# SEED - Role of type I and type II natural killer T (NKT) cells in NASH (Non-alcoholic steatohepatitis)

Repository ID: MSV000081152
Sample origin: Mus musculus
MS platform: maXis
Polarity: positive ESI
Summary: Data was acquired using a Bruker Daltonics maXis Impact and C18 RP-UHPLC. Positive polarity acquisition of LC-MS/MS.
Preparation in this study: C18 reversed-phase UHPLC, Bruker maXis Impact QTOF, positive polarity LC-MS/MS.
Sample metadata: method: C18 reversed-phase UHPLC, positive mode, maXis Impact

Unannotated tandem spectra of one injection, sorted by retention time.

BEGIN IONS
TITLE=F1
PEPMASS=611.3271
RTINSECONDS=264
611.326 100
608.318 43
608.820 27
609.320 12
133.086 5
89.060 4
609.820 4
437.236 3
393.210 3
481.262 3
349.183 3
305.157 3
261.130 2
586.305 2
177.113 2
217.104 2
586.806 1
END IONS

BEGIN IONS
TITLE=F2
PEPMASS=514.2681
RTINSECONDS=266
514.269 100
511.260 8
511.763 5
512.263 2
89.060 2
437.235 2
481.261 2
479.245 1
393.210 1
349.181 1
133.087 1
99.043 1
507.279 1
435.222 1
233.068 1
489.256 1
177.111 1
419.227 1
87.045 1
144.077 1
261.132 1
463.251 1
111.046 1
512.762 1
305.158 1
347.170 1
331.179 1
129.055 1
END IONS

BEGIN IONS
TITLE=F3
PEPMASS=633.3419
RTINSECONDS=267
633.340 100
630.331 42
630.833 24
631.334 11
133.086 9
89.060 7
631.835 4
437.236 3
481.260 3
393.210 3
177.112 3
349.183 3
305.157 2
261.132 2
525.289 2
608.319 2
87.045 2
155.070 2
217.106 2
287.149 1
111.045 1
199.097 1
END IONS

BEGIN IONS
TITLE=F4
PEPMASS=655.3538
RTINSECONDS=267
655.353 100
652.344 40
652.846 26
653.347 13
133.086 5
653.849 4
89.060 3
437.236 3
393.210 3
481.262 2
305.157 2
349.183 2
261.131 2
177.112 2
525.290 2
217.105 1
END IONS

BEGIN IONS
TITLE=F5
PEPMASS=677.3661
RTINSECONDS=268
677.366 100
674.357 40
674.859 26
675.360 13
133.086 7
89.060 5
675.861 4
437.237 4
393.210 3
481.262 3
305.157 3
349.183 3
177.112 3
261.130 2
525.288 2
217.105 1
569.317 1
END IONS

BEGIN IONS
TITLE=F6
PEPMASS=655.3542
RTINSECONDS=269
655.353 100
652.345 39
652.846 26
653.348 12
133.086 7
89.060 5
653.849 5
437.236 4
481.262 3
393.209 3
349.183 3
177.112 3
525.287 2
305.157 2
261.130 2
217.105 2
87.045 1
287.148 1
END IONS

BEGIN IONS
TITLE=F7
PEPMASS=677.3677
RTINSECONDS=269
677.366 100
674.358 40
674.859 27
675.360 12
133.086 6
675.860 4
89.060 4
437.236 3
481.261 3
349.182 3
393.209 2
177.112 2
305.156 2
525.288 2
261.132 2
217.105 1
END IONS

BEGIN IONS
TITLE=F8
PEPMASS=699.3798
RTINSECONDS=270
699.379 100
696.372 36
696.872 27
697.374 13
133.086 7
89.060 5
697.872 5
481.261 4
349.183 4
437.233 4
393.210 3
525.287 3
177.111 3
305.157 3
569.313 2
261.130 2
155.070 1
287.150 1
526.291 1
END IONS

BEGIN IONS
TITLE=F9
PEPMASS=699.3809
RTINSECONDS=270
699.379 100
696.371 40
696.873 27
697.374 13
133.086 7
697.875 5
89.060 4
481.262 4
437.235 4
393.208 3
177.112 3
349.184 3
525.288 3
305.157 2
261.131 2
END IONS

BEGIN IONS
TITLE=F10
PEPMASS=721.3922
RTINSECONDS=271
721.393 100
718.383 37
718.886 28
719.386 14
133.086 10
481.261 6
437.237 5
89.060 5
719.887 5
393.208 5
349.183 4
525.288 4
177.112 3
305.156 3
569.316 2
261.131 2
155.070 1
526.292 1
482.265 1
217.105 1
END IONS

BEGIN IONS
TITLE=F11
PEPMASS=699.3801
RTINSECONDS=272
699.379 100
696.370 36
696.872 26
697.374 13
133.086 8
89.060 5
697.874 4
481.263 4
437.236 3
393.209 3
525.288 3
349.182 3
177.112 3
305.157 2
261.130 2
569.314 2
87.044 1
END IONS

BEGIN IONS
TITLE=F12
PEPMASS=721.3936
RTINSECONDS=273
721.393 100
718.384 37
718.886 28
719.387 12
133.086 8
719.888 5
89.060 4
481.262 4
393.210 3
437.236 3
349.183 3
525.287 3
177.113 3
305.157 2
261.131 2
569.314 2
END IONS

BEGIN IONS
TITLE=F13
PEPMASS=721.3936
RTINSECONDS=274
721.392 100
718.384 35
718.886 26
719.385 13
133.086 7
89.060 5
719.890 4
481.261 4
437.236 4
177.112 3
525.288 3
393.209 3
349.184 2
305.157 2
569.314 2
261.131 2
613.341 1
END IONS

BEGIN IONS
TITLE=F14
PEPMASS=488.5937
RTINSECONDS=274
486.586 100
488.594 90
486.921 79
481.262 55
437.235 51
89.060 31
277.097 28
393.209 27
133.085 27
233.070 26
305.157 21
251.080 18
261.130 17
349.182 17
207.053 11
217.104 11
482.266 11
189.043 11
321.121 10
428.853 10
365.150 10
177.112 9
438.238 9
111.044 8
99.043 7
193.065 7
END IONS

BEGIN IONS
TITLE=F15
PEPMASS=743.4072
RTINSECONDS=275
743.406 100
740.397 35
740.899 28
741.400 14
133.086 9
89.060 6
741.901 5
481.260 4
525.288 4
437.236 4
393.210 4
177.112 3
349.183 3
569.314 3
305.157 2
261.131 2
87.045 1
613.341 1
217.103 1
482.266 1
375.200 1
END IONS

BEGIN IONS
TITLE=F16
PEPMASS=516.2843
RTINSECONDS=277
481.262 100
437.236 88
133.086 78
89.061 63
393.210 55
349.183 48
305.157 37
277.096 34
261.132 26
233.069 25
251.082 21
177.112 20
482.266 18
321.123 17
438.238 17
217.105 14
365.150 13
END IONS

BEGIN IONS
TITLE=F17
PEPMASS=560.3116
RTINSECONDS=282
525.289 100
481.263 100
133.086 88
437.236 86
89.060 79
393.210 68
349.184 49
177.112 38
305.157 35
482.265 25
526.292 25
261.131 24
438.239 20
233.071 17
217.104 17
394.211 16
277.095 15
144.078 14
558.293 13
111.043 13
END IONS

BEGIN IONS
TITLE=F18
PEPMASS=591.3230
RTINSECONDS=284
591.320 100
589.315 71
589.650 59
89.060 18
481.263 18
525.288 18
133.086 17
437.235 15
569.316 15
393.210 9
343.166 8
349.183 7
177.112 7
305.157 5
344.172 5
526.292 5
570.321 4
482.269 4
261.131 4
574.642 3
438.241 3
233.071 3
87.044 3
277.095 3
217.103 3
547.270 3
580.307 3
END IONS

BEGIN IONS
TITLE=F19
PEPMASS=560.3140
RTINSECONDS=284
133.086 100
481.262 99
525.289 93
89.060 83
437.236 77
393.208 56
177.111 46
305.157 43
87.046 39
349.182 38
261.131 26
482.265 19
526.296 18
144.077 17
111.044 17
155.069 16
217.102 15
438.240 13
113.060 13
END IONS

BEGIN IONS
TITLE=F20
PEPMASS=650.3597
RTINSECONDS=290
650.356 100
648.350 61
648.017 56
648.685 37
133.086 28
89.060 22
569.314 21
525.286 20
481.263 19
613.342 18
437.235 16
393.212 11
177.112 11
349.185 11
144.078 6
482.264 6
614.343 6
570.313 6
87.046 5
305.158 5
633.344 4
526.289 4
277.096 4
438.232 3
END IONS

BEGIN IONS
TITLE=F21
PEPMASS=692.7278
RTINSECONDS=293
133.086 100
525.289 96
89.061 94
569.316 86
481.263 83
177.113 62
613.341 60
437.235 50
393.208 41
657.367 40
87.046 34
349.185 31
305.152 29
570.313 29
221.138 28
526.291 23
277.094 23
656.180 20
233.067 18
689.377 17
614.341 17
131.070 17
672.346 17
261.130 16
166.091 16
END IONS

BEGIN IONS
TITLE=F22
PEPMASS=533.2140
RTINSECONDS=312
142.938 100
417.236 20
533.217 20
447.239 12
413.266 10
465.252 8
483.260 7
418.241 6
355.261 6
144.934 6
435.248 5
415.229 4
414.270 3
END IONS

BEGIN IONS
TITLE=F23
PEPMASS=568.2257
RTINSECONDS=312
527.198 100
429.232 48
411.221 42
447.241 32
545.209 30
528.202 29
509.187 28
393.209 17
491.177 14
430.236 12
412.223 12
546.209 11
529.198 11
448.248 9
355.263 9
510.193 7
465.250 6
394.212 5
511.189 3
492.185 3
END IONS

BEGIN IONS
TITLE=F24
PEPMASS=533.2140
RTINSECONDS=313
142.938 100
417.239 20
533.220 17
483.262 15
465.249 15
447.243 11
435.254 11
418.241 9
413.270 8
355.262 7
415.245 6
399.220 5
531.196 5
451.235 4
END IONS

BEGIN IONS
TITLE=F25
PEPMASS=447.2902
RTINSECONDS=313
447.291 100
445.277 33
355.259 3
END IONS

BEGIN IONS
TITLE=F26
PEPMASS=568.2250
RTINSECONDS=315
527.198 100
429.230 47
411.222 39
545.208 38
447.240 33
528.203 25
509.191 22
430.236 19
393.209 15
510.191 13
491.175 12
448.244 10
412.222 10
529.202 9
471.307 8
355.262 8
394.217 6
546.213 6
465.256 4
409.204 4
511.193 4
413.225 4
565.362 3
427.221 3
356.270 3
END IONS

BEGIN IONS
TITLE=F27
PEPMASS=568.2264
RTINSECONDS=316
527.198 100
429.232 48
411.221 48
545.208 42
447.239 36
528.204 28
509.186 24
393.211 22
430.238 14
491.174 14
412.221 13
529.196 12
465.255 11
471.309 11
448.247 11
510.194 10
565.351 9
355.264 8
546.212 8
472.309 6
431.234 5
411.181 4
492.181 4
525.193 4
446.231 4
543.197 4
END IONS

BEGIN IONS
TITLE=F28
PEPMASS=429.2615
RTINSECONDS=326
429.260 100
353.247 6
END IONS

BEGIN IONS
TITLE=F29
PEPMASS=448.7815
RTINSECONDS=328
447.240 100
429.231 63
355.264 41
411.218 16
430.234 15
445.228 14
159.118 11
446.277 11
356.266 11
437.269 8
161.131 8
427.215 7
437.781 7
175.148 7
147.115 6
213.161 6
428.267 6
145.104 6
431.233 6
337.251 6
353.247 5
173.132 5
121.104 5
122.105 5
135.118 5
177.132 5
107.085 5
93.073 5
END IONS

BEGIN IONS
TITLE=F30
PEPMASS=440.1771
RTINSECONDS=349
335.190 100
317.178 47
353.199 24
336.192 21
318.186 9
337.194 6
319.187 4
END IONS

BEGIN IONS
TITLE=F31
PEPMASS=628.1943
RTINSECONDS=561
355.069 100
223.063 70
299.062 46
285.009 43
356.070 38
371.100 34
281.049 26
359.029 25
225.043 25
357.067 20
266.999 14
341.017 13
224.065 13
300.060 12
73.048 11
286.009 11
149.045 10
297.082 10
372.104 10
360.031 9
429.090 8
167.055 8
207.034 6
301.059 6
282.048 6
268.000 5
342.019 5
430.089 5
END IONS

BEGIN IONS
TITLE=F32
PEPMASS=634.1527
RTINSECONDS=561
634.152 100
358.069 46
357.068 39
356.066 32
225.061 25
288.009 16
223.061 16
287.000 15
359.065 13
374.097 13
355.073 12
286.007 12
283.057 12
224.068 11
300.060 10
227.038 10
373.097 9
299.064 9
226.948 9
631.456 9
226.063 8
301.052 7
END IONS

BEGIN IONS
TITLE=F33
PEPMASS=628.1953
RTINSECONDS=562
355.070 100
223.063 62
299.062 44
285.010 41
356.070 36
225.044 32
357.067 27
281.052 26
266.999 26
359.027 24
371.100 21
73.048 15
224.065 13
300.062 13
286.012 12
341.018 12
149.045 12
207.031 11
429.085 10
297.085 9
372.104 8
282.053 8
360.030 8
373.083 6
167.055 6
301.061 6
287.007 6
267.999 5
END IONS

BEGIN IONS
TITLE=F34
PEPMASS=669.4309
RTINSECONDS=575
669.430 100
87.043 6
646.428 6
203.127 4
646.930 4
END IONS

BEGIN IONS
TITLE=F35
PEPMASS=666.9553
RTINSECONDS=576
646.437 100
261.171 50
87.046 48
646.936 48
END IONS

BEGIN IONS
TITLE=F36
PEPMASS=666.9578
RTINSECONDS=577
87.044 100
117.091 25
203.129 24
END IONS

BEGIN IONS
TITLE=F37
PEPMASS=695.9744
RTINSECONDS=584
87.045 100
675.451 42
261.171 34
284.815 26
END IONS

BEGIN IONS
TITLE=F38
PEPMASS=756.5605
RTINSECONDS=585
756.564 100
757.012 3
756.387 2
END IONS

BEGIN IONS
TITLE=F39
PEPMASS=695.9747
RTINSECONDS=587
87.045 100
675.454 26
END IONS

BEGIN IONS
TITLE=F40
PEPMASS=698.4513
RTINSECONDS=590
698.453 100
355.069 28
223.063 25
299.064 18
359.028 17
87.045 16
281.048 14
658.471 10
225.044 9
341.021 9
285.007 7
356.071 7
675.444 7
560.496 6
675.939 5
371.099 5
END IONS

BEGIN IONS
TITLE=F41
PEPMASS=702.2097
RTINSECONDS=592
355.069 100
299.063 52
698.955 51
223.063 49
359.028 40
356.068 39
699.460 32
371.103 29
341.018 26
357.069 24
699.963 21
285.012 20
429.090 20
225.043 19
224.063 19
297.087 17
266.999 16
281.052 15
445.123 12
167.056 12
560.512 12
361.026 12
149.046 11
698.460 11
430.090 10
360.029 10
282.046 10
286.008 9
END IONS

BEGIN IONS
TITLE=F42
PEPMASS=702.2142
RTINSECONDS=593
355.070 100
223.065 54
356.073 42
698.956 41
371.100 32
429.088 27
299.061 27
359.030 23
281.050 21
285.010 18
357.063 17
225.044 15
341.014 15
360.028 13
431.090 11
342.021 11
301.061 11
699.456 11
699.952 11
297.081 11
266.997 11
73.049 10
698.454 10
373.096 9
430.086 9
372.098 9
300.062 9
361.024 8
END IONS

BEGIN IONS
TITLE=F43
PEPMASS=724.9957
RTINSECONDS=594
87.043 100
203.126 54
END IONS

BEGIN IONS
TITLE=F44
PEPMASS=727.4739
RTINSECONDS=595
727.476 100
87.044 18
203.127 4
724.814 4
725.501 4
417.256 4
88.051 3
200.120 3
704.471 3
END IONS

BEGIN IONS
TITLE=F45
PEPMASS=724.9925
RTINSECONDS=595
87.045 100
203.129 43
145.085 41
704.479 38
261.169 20
723.482 20
END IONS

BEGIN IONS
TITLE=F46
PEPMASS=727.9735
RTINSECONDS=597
727.977 100
87.045 25
81.032 5
725.797 4
704.469 3
725.478 3
END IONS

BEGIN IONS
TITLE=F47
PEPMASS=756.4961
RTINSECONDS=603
756.495 100
87.045 21
203.125 5
733.503 5
END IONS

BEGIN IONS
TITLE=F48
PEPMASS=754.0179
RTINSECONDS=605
87.044 100
203.127 51
200.126 17
475.286 14
359.200 14
117.091 14
99.080 13
END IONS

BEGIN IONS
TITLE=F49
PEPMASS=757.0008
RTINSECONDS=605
756.999 100
87.044 15
203.126 5
733.487 5
200.121 4
END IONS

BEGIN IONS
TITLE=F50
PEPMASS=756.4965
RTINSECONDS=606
756.493 100
87.045 20
733.491 5
203.127 4
END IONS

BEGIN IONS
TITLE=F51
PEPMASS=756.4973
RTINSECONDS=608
756.494 100
87.044 23
733.503 5
203.127 5
733.992 5
145.084 4
200.124 3
226.951 3
END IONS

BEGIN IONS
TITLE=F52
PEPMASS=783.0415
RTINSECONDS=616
87.046 100
781.182 47
203.125 27
145.086 23
229.142 22
261.164 17
359.203 16
END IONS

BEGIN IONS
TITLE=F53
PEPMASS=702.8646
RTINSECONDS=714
226.952 100
567.473 32
158.964 22
568.481 9
362.926 9
699.458 9
294.936 8
265.963 6
227.958 5
162.998 5
430.910 5
355.067 5
END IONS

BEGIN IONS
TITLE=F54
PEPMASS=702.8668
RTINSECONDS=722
226.950 100
158.964 24
90.977 11
362.930 10
294.941 8
699.460 6
430.907 5
567.488 4
END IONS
